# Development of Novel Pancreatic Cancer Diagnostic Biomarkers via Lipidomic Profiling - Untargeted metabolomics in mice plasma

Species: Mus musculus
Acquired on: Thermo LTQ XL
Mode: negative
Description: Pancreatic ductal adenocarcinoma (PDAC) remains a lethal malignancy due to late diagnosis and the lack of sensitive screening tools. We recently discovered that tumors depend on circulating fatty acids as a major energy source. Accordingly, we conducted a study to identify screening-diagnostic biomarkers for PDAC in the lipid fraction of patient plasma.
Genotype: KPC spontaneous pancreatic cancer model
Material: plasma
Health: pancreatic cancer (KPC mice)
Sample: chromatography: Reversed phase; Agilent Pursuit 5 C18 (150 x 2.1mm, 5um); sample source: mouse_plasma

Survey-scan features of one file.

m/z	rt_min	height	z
452.9	17.54	9.1e4	-
113.0	17.57	1.7e6	-
249.0	17.57	1.0e6	-
316.9	17.57	6.2e5	-
181.0	17.57	5.5e5	-
384.9	17.57	2.5e5	-
242.9	17.61	3.7e5	-
310.9	17.61	1.6e5	-
378.9	17.61	1.2e5	-
295.0	17.61	1.0e5	-
227.0	17.62	2.0e5	-
159.0	17.65	3.4e5	-
175.0	17.73	1.5e6	-
159.0	17.73	4.5e5	1
304.9	17.73	3.6e5	-
161.0	17.73	2.7e5	-
288.9	17.73	2.5e5	-
189.0	17.73	2.5e5	-
164.9	17.73	1.3e5	-
262.9	17.73	1.0e5	-
145.0	17.73	7.7e4	-
173.0	17.73	7.3e4	-
139.0	17.74	5.5e4	-
147.0	17.75	5.5e4	-
130.0	17.84	4.1e4	-
254.9	18.53	2.7e4	-
147.0	18.59	2.4e4	-
147.0	18.95	2.5e4	-
378.9	19.22	2.4e4	-
184.9	19.24	2.6e4	-
130.0	19.39	3.0e4	-
